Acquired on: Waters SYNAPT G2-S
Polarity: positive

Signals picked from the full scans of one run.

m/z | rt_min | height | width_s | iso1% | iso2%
281.050 | 0.11 | 7.2e2 | 4 | - | -
223.063 | 0.21 | 3.4e2 | 6 | - | -
299.061 | 0.21 | 2.9e2 | 29 | - | -
297.081 | 0.21 | 2.6e2 | 12 | - | -
271.262 | 0.31 | 3.4e2 | 5 | - | -
230.930 | 0.37 | 2.7e2 | 5 | - | -
281.051 | 0.41 | 6.7e2 | 4 | - | -
219.174 | 0.41 | 6.4e2 | 6 | - | -
299.293 | 0.41 | 3.5e2 | 4 | - | -
170.096 | 0.59 | 5.6e2 | 18 | - | -
133.065 | 0.60 | 3.5e2 | 12 | - | -
178.131 | 0.63 | 2.6e2 | 15 | - | -
200.979 | 0.65 | 2.7e2 | 10 | - | -
317.049 | 0.67 | 6.6e2 | 11 | - | -
137.964 | 0.68 | 2.5e2 | 14 | - | -
213.888 | 0.70 | 5.2e2 | 7 | - | -
202.895 | 0.70 | 4.5e2 | 9 | - | -
193.930 | 0.70 | 4.1e2 | 9 | - | -
162.968 | 0.70 | 3.9e2 | 5 | - | -
155.974 | 0.70 | 3.7e2 | 16 | - | -
179.881 | 0.70 | 3.5e2 | 4 | - | -
257.877 | 0.70 | 3.4e2 | 4 | - | -
203.904 | 0.70 | 3.4e2 | 9 | - | -
185.893 | 0.70 | 3.2e2 | 4 | - | -
114.948 | 0.70 | 3.0e2 | 8 | - | -
134.974 | 0.70 | 2.8e2 | 10 | - | -
174.900 | 0.70 | 2.6e2 | 11 | - | -
194.924 | 0.70 | 2.4e2 | 7 | - | -
141.959 | 0.72 | 3.2e3 | 7 | 6 | -
202.872 | 0.72 | 1.5e3 | 6 | - | -
191.941 | 0.72 | 1.2e3 | 8 | - | -
201.865 | 0.72 | 7.8e2 | 7 | - | -
186.936 | 0.72 | 7.5e2 | 9 | - | -
180.888 | 0.72 | 7.5e2 | 7 | - | -
316.797 | 0.72 | 6.1e2 | 4 | - | -
150.914 | 0.72 | 6.1e2 | 8 | - | -
162.878 | 0.72 | 5.4e2 | 6 | - | -
170.867 | 0.72 | 4.7e2 | 4 | - | -
170.924 | 0.72 | 4.3e2 | 8 | - | -
108.958 | 0.72 | 4.0e2 | 7 | - | -
